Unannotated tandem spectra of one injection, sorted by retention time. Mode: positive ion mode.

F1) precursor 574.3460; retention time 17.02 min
(184.0192, 999) | (485.3416, 623) | (557.3608, 126) | (529.3723, 45) | (556.2713, 39) | (539.3550, 26)

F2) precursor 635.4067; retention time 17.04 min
(618.4205, 999) | (484.3495, 802) | (617.4221, 579) | (471.3104, 567) | (296.1578, 397) | (340.1985, 362) | (441.3255, 290) | (487.2798, 289) | (544.3697, 269) | (396.2618, 242) | (559.4038, 236) | (427.2917, 234) | (565.4027, 228) | (572.3594, 191) | (252.1213, 184) | (239.1021, 183) | (310.1813, 171) | (383.2557, 156) | (528.4007, 143) | (535.3838, 142) | (440.3447, 142) | (312.1620, 109) | (529.3936, 107) | (501.3146, 97) | (500.3521, 91) | (424.2907, 89) | (283.1449, 88) | (303.1932, 85) | (292.1500, 84) | (575.3708, 81) | (253.1081, 73) | (208.0846, 70) | (378.2438, 67) | (339.1909, 67) | (605.2475, 66) | (600.3671, 58)

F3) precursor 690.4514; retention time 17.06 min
(672.3643, 999) | (673.4965, 607) | (587.4004, 400) | (183.9864, 350) | (549.4258, 292) | (655.3956, 232) | (505.3633, 155) | (617.3350, 153) | (644.3522, 147) | (660.3818, 112) | (584.3497, 106) | (305.2268, 106) | (652.4976, 95) | (654.3073, 95) | (447.3022, 94) | (592.4417, 89) | (349.3126, 82) | (603.3898, 78) | (634.4154, 73) | (647.4901, 69) | (630.4092, 66) | (681.7776, 62) | (678.7700, 57) | (610.3727, 53) | (536.5903, 52) | (219.1466, 51) | (599.3792, 48) | (255.1912, 48) | (357.2237, 47) | (573.4157, 46) | (637.4215, 46) | (620.4311, 45) | (265.2215, 42) | (629.2739, 42) | (627.4178, 41) | (543.2511, 39)

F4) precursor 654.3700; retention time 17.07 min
(511.1784, 999) | (637.3218, 917) | (636.3498, 647) | (291.1589, 645) | (510.2068, 510) | (285.0156, 445) | (335.1849, 413) | (152.9287, 340) | (597.3254, 288) | (150.9146, 270) | (283.0147, 251) | (292.1635, 243) | (509.2094, 200) | (336.1981, 192) | (209.0365, 188) | (329.0522, 181) | (598.3252, 177) | (518.2792, 177) | (233.0757, 156) | (284.0201, 145) | (247.1310, 136) | (165.0042, 133) | (327.0280, 100) | (379.2175, 94) | (240.9727, 90) | (253.0417, 85) | (235.0617, 78) | (196.9623, 70) | (328.0479, 62) | (317.2068, 61) | (151.9102, 59) | (279.0892, 58) | (238.9806, 57) | (297.0836, 57) | (191.0271, 54) | (248.1151, 54)

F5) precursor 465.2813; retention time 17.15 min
(437.2717, 999) | (447.2851, 201) | (391.2752, 135) | (353.2074, 134) | (409.1931, 68) | (237.0873, 62) | (419.2535, 53) | (363.1577, 44) | (255.1043, 32) | (193.0818, 31) | (395.2036, 26) | (429.3568, 25) | (167.0807, 24)

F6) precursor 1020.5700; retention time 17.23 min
(779.4122, 999) | (835.4861, 789) | (778.4414, 480) | (1003.6207, 345) | (550.3721, 315) | (834.5389, 300) | (494.2761, 284) | (493.3377, 215) | (551.3367, 196) | (495.2352, 169) | (777.7225, 125) | (549.3245, 119) | (833.3159, 82) | (1002.6871, 70) | (265.1754, 67) | (985.6558, 50) | (795.5126, 43) | (911.6104, 31) | (1001.8925, 31) | (610.3632, 26) | (266.1433, 26) | (760.7830, 24)

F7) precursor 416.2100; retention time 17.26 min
(119.0502, 999) | (120.0656, 619) | (296.0755, 288) | (398.2622, 219) | (295.0990, 164) | (126.9932, 88) | (278.0774, 69) | (133.0028, 50) | (399.2430, 47) | (277.0918, 42) | (234.0940, 37) | (91.0382, 36) | (280.1122, 33) | (312.1721, 31) | (134.0034, 29) | (279.1263, 28) | (248.1068, 28) | (127.9816, 28) | (360.2028, 22) | (247.0852, 21)

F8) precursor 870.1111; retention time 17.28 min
(496.0801, 999) | (853.0928, 157) | (339.9669, 148) | (514.0692, 68)

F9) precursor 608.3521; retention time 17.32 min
(465.1491, 999) | (591.3399, 442) | (291.2060, 276) | (283.0347, 274) | (150.9723, 214) | (335.1992, 117) | (165.0297, 89) | (209.0460, 82) | (552.3292, 72) | (327.0634, 65) | (253.0866, 62) | (239.0027, 58) | (195.0081, 58) | (590.5355, 48) | (247.1707, 37) | (235.0956, 31) | (371.1429, 28) | (465.7996, 27) | (297.0706, 26) | (551.3358, 22)

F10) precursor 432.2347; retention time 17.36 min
(415.1789, 999) | (414.3170, 236) | (361.2430, 174) | (229.0866, 98) | (331.1941, 92) | (413.4011, 86) | (376.2568, 82) | (416.0375, 62) | (362.2169, 59) | (320.9532, 59) | (317.1886, 58) | (397.2453, 50) | (322.8795, 45) | (288.3067, 39) | (345.2095, 35) | (279.2010, 33) | (396.2530, 33) | (344.0329, 29) | (332.2453, 28) | (256.1732, 25) | (423.6934, 25) | (320.3063, 24) | (369.2605, 21) | (305.2730, 21)

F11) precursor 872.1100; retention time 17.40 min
(498.0138, 999) | (496.0442, 799) | (855.2095, 466) | (497.0837, 263) | (854.4578, 187) | (339.9749, 172) | (342.0234, 107) | (514.0703, 69) | (516.0963, 63) | (853.4474, 61) | (687.6214, 44) | (341.0786, 34) | (673.5923, 33) | (771.5837, 31) | (498.7291, 23) | (470.1442, 22)

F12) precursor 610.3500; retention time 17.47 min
(467.1918, 999) | (593.3324, 509) | (285.0398, 282) | (291.1863, 277) | (152.9706, 211) | (466.2244, 209) | (592.3243, 129) | (335.2169, 128) | (165.0388, 102) | (209.0623, 85) | (465.1935, 78) | (329.0895, 66) | (253.0815, 61) | (292.1763, 60) | (150.9547, 60) | (283.0580, 56) | (355.0365, 51) | (241.0195, 45) | (284.0800, 45) | (196.9921, 37) | (247.1626, 34) | (235.0850, 32) | (373.1134, 24) | (379.1601, 24) | (336.2277, 24) | (297.0540, 23)

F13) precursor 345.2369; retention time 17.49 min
(245.0988, 999) | (327.2007, 454) | (313.1961, 214) | (315.2213, 147) | (289.1396, 127) | (233.0617, 51) | (326.2834, 49) | (317.1849, 36) | (299.2110, 26) | (309.2076, 26) | (328.2598, 25) | (246.0023, 23) | (285.1920, 21)

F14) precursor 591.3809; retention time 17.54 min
(440.3035, 999) | (427.2773, 559) | (296.1552, 535) | (515.3012, 510) | (574.3837, 379) | (485.3426, 285) | (528.3558, 241) | (239.1049, 198) | (383.2618, 195) | (500.3667, 181) | (457.2805, 175) | (334.1389, 164) | (443.2608, 107) | (484.3499, 103) | (252.1289, 102) | (380.2520, 99) | (471.2916, 99) | (283.1423, 98) | (339.2101, 94) | (208.0958, 93) | (396.2489, 92) | (573.4098, 90) | (410.2912, 87) | (264.1568, 70) | (397.2829, 68) | (456.3162, 67) | (352.2173, 65) | (266.1487, 64) | (292.1583, 58) | (308.1858, 51) | (499.3281, 48) | (422.2872, 45) | (366.2501, 44) | (412.3075, 42) | (591.3723, 38) | (209.0701, 38)

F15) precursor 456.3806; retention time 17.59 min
(313.1296, 999) | (439.2704, 869) | (227.1085, 751) | (377.2540, 627) | (315.1856, 410) | (353.1849, 352) | (316.1566, 340) | (386.3080, 316) | (438.2959, 196) | (333.2272, 146) | (385.3114, 145) | (421.2592, 109) | (271.1938, 106) | (288.2700, 105) | (187.0389, 98) | (251.0721, 92) | (383.2700, 51) | (314.2073, 49) | (350.2500, 46) | (400.1645, 44) | (382.2853, 43) | (420.3674, 39) | (127.1219, 39) | (270.2519, 38) | (289.2140, 35) | (371.1500, 32) | (351.2866, 29) | (219.1401, 28) | (439.9921, 26) | (130.9964, 25) | (164.9950, 24) | (447.2765, 23) | (401.1321, 22)

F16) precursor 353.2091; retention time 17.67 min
(297.0883, 999) | (335.2341, 408) | (269.1186, 144) | (315.2281, 134) | (241.0632, 133) | (283.1129, 112) | (336.2518, 110) | (325.1967, 100) | (227.0810, 68) | (297.6973, 55) | (317.2062, 45) | (191.0601, 43) | (311.1513, 41) | (213.0450, 41) | (307.1337, 38) | (175.0552, 34) | (309.1875, 33) | (279.1584, 29) | (316.2278, 29) | (261.1887, 28) | (163.0491, 26) | (215.0487, 25) | (295.1861, 24) | (291.1981, 23)

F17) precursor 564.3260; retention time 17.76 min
(421.1368, 999) | (547.3104, 247) | (150.9606, 130) | (283.0256, 87) | (209.0521, 73) | (291.1549, 56) | (335.2072, 50) | (327.0585, 37) | (165.0272, 34) | (239.0247, 26) | (194.9846, 26) | (297.0833, 22)

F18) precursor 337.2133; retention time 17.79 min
(281.1391, 999) | (201.1021, 410) | (319.2486, 220) | (309.1982, 200) | (149.0733, 103) | (107.0743, 99) | (229.1232, 71) | (320.2669, 57) | (279.1389, 44) | (295.1979, 40) | (301.2540, 40) | (243.1007, 35) | (145.0490, 28) | (267.1658, 28) | (231.1253, 25) | (263.1558, 22) | (302.2877, 21)

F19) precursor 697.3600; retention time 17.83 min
(680.3566, 999) | (323.2525, 809) | (574.3851, 582) | (679.3883, 281) | (599.5672, 186) | (339.9451, 180) | (573.4034, 166) | (641.3337, 130) | (305.2489, 126) | (291.2589, 87) | (554.2416, 74) | (667.4959, 67) | (627.4832, 66) | (661.4578, 50) | (336.1715, 45) | (651.3810, 45) | (512.4649, 42) | (292.2004, 40) | (624.4819, 38) | (577.5634, 37) | (150.9777, 36) | (597.4090, 33) | (283.1983, 32) | (612.4034, 30) | (335.2674, 29) | (575.2418, 29) | (637.5192, 28) | (371.1531, 26) | (635.2441, 26) | (688.8140, 25) | (353.2246, 24) | (284.1201, 24) | (239.1582, 23) | (448.3243, 23) | (556.4205, 23) | (659.4598, 22)

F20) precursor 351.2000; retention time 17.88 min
(315.1933, 999) | (295.1442, 785) | (333.2011, 273) | (281.0916, 208) | (351.1986, 182) | (334.2477, 31) | (323.2203, 25) | (245.0974, 22) | (316.0132, 20) | (239.0325, 20)

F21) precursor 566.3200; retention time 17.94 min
(423.1419, 999) | (549.3193, 283) | (152.9422, 116) | (285.0590, 97) | (209.0533, 77) | (422.1895, 70) | (335.2214, 54) | (291.1826, 48) | (329.0654, 36) | (165.0168, 35) | (241.0241, 25) | (421.2709, 20)

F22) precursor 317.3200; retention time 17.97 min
(317.3221, 999) | (106.0854, 404) | (194.8294, 238) | (286.9040, 234) | (264.2658, 213) | (234.0165, 197) | (110.1310, 194) | (104.9129, 181) | (124.8857, 171)

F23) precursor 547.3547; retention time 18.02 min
(471.3109, 999) | (441.3480, 747) | (396.3103, 411) | (530.3801, 334) | (484.3404, 296) | (383.3109, 269) | (378.2303, 260) | (413.2631, 178) | (424.3026, 166) | (399.2408, 141) | (366.2732, 111) | (427.2778, 111) | (339.2657, 100) | (352.2275, 90) | (440.3961, 84) | (456.3543, 83) | (290.1903, 78) | (371.2682, 73) | (353.2639, 61) | (252.1588, 55) | (264.1583, 47) | (529.4357, 44) | (292.1573, 43) | (411.3072, 42) | (401.2688, 42) | (412.3267, 42) | (455.3160, 42) | (357.2534, 42) | (385.2592, 34) | (308.2030, 33) | (471.9829, 33) | (454.3426, 32) | (307.1588, 32) | (321.1922, 30) | (336.2287, 29) | (246.1390, 28)

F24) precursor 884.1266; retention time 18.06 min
(510.0746, 999) | (339.9515, 123) | (867.0382, 100) | (528.0590, 77)

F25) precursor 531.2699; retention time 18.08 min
(389.3163, 999) | (390.2978, 831) | (513.3529, 548) | (387.2188, 348) | (411.1721, 327) | (235.1374, 235) | (307.0901, 233) | (514.3624, 176) | (397.1921, 171) | (373.1881, 159) | (119.0507, 112) | (512.3414, 112) | (243.0930, 108) | (133.0199, 102) | (388.2259, 87) | (279.1129, 65) | (291.2111, 48) | (335.2329, 48) | (261.0876, 45) | (209.0917, 42) | (117.0371, 39) | (374.1840, 34) | (237.1390, 27) | (247.1232, 26) | (161.0711, 24) | (249.1175, 22) | (217.0783, 21)

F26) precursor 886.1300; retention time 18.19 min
(512.0778, 999) | (510.0920, 740) | (511.0729, 254) | (869.0106, 211) | (340.0367, 148) | (341.9341, 105) | (530.0715, 81) | (528.0928, 48) | (340.9785, 35) | (574.3610, 23)

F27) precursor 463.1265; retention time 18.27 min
(389.1623, 999) | (445.3384, 957) | (407.3018, 530) | (420.2354, 527) | (427.2372, 446) | (431.3363, 436) | (417.2908, 369) | (435.2995, 362) | (381.2304, 317) | (196.9821, 296) | (446.1984, 219) | (419.2883, 166) | (393.2845, 150) | (425.2151, 116) | (363.2579, 108) | (390.2491, 88) | (416.4200, 88) | (361.3042, 87) | (379.2581, 83) | (454.9042, 71) | (347.3811, 70) | (372.2057, 70) | (403.3324, 69) | (454.2584, 68) | (309.2857, 65) | (360.3294, 64) | (406.2843, 62) | (375.2691, 60) | (428.1520, 53) | (433.3735, 51) | (421.3263, 47) | (349.2713, 44) | (308.2462, 43) | (333.2408, 39) | (373.3045, 39) | (269.3027, 39)

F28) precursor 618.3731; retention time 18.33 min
(601.4211, 999) | (531.2955, 545) | (600.5193, 346) | (573.4552, 157) | (599.7639, 113) | (291.2461, 110) | (433.1766, 95) | (583.4240, 95) | (477.2867, 91) | (575.3840, 88) | (305.3584, 86) | (279.1812, 78) | (461.2623, 76) | (582.4138, 71) | (335.3362, 65) | (588.3765, 62) | (562.3828, 59) | (397.2913, 59) | (492.3215, 55) | (574.3649, 55) | (530.5083, 52) | (609.5245, 50) | (235.0717, 49) | (364.3339, 48) | (557.3885, 47) | (529.4234, 47) | (341.3479, 45) | (289.2318, 42) | (520.3281, 40) | (536.3386, 38) | (475.3954, 37) | (572.4736, 36) | (381.2210, 36) | (336.2383, 35) | (504.3506, 35) | (447.3187, 32)

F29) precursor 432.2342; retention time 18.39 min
(415.1696, 999) | (414.2522, 341) | (343.9560, 265) | (320.8779, 160) | (416.0078, 128) | (361.2101, 127) | (322.9192, 124) | (343.0613, 102) | (376.1524, 99) | (413.3515, 91) | (270.2594, 74) | (342.0305, 70) | (386.2353, 56) | (317.1975, 53) | (345.1768, 50) | (397.2408, 49) | (362.2973, 47) | (396.1653, 46) | (320.2526, 44) | (316.3278, 41) | (288.3152, 36) | (372.2449, 36) | (375.3008, 31) | (358.2341, 29) | (377.1135, 29) | (404.2451, 25) | (319.0216, 24) | (313.3477, 24) | (321.8846, 22) | (318.3107, 20)

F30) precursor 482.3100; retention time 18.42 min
(465.3626, 999) | (341.2999, 786) | (283.1610, 465) | (339.2705, 161) | (464.2843, 160) | (340.2863, 125) | (426.2542, 44)

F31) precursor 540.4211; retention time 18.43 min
(540.4290, 999) | (522.4259, 788) | (523.3952, 244) | (358.1855, 219) | (281.1355, 203) | (225.0634, 79) | (270.2503, 44) | (496.3879, 38) | (181.0415, 17) | (497.3847, 16)

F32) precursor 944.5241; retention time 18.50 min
(927.5483, 999) | (833.4553, 922) | (549.3057, 799) | (944.5108, 622) | (793.4066, 497) | (926.5968, 482) | (703.3343, 449) | (419.3402, 308) | (884.2612, 186) | (684.5833, 162) | (899.7390, 136) | (900.4808, 136) | (872.5980, 109) | (707.7040, 106) | (759.6295, 97) | (602.9709, 88) | (879.1746, 87) | (928.2452, 76) | (615.6791, 75) | (909.7116, 70) | (573.2856, 68) | (914.6555, 63) | (475.3725, 62) | (808.6111, 61) | (589.4009, 59) | (550.1209, 58) | (421.1555, 57) | (882.7432, 56) | (918.6281, 55) | (683.5780, 53) | (569.5444, 52) | (857.5447, 51) | (399.2032, 50) | (726.2685, 50) | (864.6022, 47) | (401.4103, 47)

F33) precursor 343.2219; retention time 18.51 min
(315.2298, 999) | (325.2178, 995) | (287.1496, 388) | (307.2264, 184) | (327.0853, 135) | (297.1936, 88) | (301.2552, 81) | (269.1754, 77) | (324.2682, 77) | (283.1605, 76) | (240.2442, 75) | (311.2925, 73) | (286.2072, 69) | (223.1247, 64) | (233.1644, 63) | (299.2794, 50) | (326.2028, 48) | (259.1531, 47) | (231.1241, 46) | (285.2293, 44) | (313.1068, 44) | (273.2615, 41) | (261.1275, 38) | (316.2201, 35) | (229.1181, 35) | (241.2599, 34) | (245.1471, 34) | (255.2440, 27) | (177.1489, 27) | (271.1700, 24) | (189.1964, 24) | (235.2528, 23) | (205.2356, 21) | (191.1302, 21)

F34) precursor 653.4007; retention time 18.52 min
(635.4050, 999) | (391.0853, 851) | (597.2881, 785) | (636.3276, 639) | (335.0379, 443) | (183.9901, 265) | (377.1761, 259) | (618.2243, 224) | (493.3108, 197) | (529.3619, 187) | (530.4743, 180) | (634.7631, 178) | (259.0938, 164) | (637.1946, 157) | (623.5500, 144) | (468.3869, 117) | (541.2465, 108) | (369.2491, 101) | (291.1519, 85) | (617.3871, 80) | (510.2511, 77) | (341.2278, 74) | (607.4782, 73) | (604.2925, 72) | (644.8525, 72) | (511.2561, 71) | (593.4066, 66) | (598.3071, 62) | (185.0247, 57) | (447.3264, 54) | (609.3818, 48) | (579.2655, 47) | (509.3004, 46) | (292.1941, 45) | (233.0701, 45) | (485.2326, 45)

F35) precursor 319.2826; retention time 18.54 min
(151.0497, 999) | (257.2353, 220) | (133.0259, 197) | (301.2470, 177) | (89.0649, 170) | (249.1069, 59) | (221.1406, 24) | (107.1352, 22)

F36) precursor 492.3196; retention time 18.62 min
(475.2986, 999) | (436.2024, 265) | (474.2903, 196) | (419.2218, 79) | (476.1705, 78) | (456.3205, 55) | (447.2813, 49) | (403.2910, 46) | (483.5417, 42) | (422.3275, 39) | (435.2971, 39) | (457.2388, 36) | (351.3126, 35) | (477.0224, 28) | (184.0694, 27) | (401.2896, 23) | (418.3196, 23) | (421.3354, 22)

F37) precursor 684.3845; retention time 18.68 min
(667.3759, 999) | (573.3002, 207) | (666.5007, 140) | (184.0321, 133) | (429.0558, 128) | (419.1924, 84) | (668.0555, 42) | (493.3312, 38) | (654.5089, 28) | (355.0750, 24) | (340.9512, 24) | (628.3423, 23)

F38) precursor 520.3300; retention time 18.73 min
(377.1155, 999) | (503.2756, 305) | (195.0027, 109) | (150.9375, 79) | (291.1685, 75) | (165.0055, 61) | (282.9864, 56) | (209.0233, 55) | (335.1901, 40) | (502.3572, 39) | (253.0428, 31) | (239.0190, 22)

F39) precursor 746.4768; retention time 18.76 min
(617.3556, 999) | (605.5666, 968) | (184.0056, 758) | (711.4525, 542) | (655.3929, 503) | (599.3525, 438) | (673.2568, 397) | (729.4746, 268) | (728.3342, 132) | (561.3316, 72) | (730.8313, 60) | (703.5057, 54) | (685.5790, 37) | (618.3429, 25) | (710.4734, 24) | (291.2440, 22) | (185.0478, 22) | (573.5237, 21)

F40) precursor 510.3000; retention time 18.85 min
(184.0719, 999) | (369.2876, 262) | (247.0945, 213) | (104.1062, 139) | (191.0321, 139) | (367.2808, 69) | (185.0757, 65) | (248.0979, 55) | (95.0848, 48) | (368.2836, 41) | (109.1004, 35) | (323.1254, 35) | (135.1158, 22) | (287.1606, 21) | (259.1678, 21) | (124.9987, 20) | (341.1367, 20)

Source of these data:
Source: Homo sapiens
Mass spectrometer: LTQ Orbitrap Velos
Preparation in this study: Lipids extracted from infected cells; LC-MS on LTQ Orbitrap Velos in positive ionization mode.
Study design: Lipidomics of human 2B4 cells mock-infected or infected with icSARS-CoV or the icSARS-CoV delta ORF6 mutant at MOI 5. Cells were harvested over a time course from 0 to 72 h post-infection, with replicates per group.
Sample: treatment: icSARS-CoV delta ORF6 mutant infection; strain: 2B4; dose: MOI 5; time: 60 h post-infection; method: lipidomics, positive ionization, LTQ Orbitrap Velos; material: cells
Data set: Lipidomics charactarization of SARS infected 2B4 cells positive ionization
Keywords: proteomics
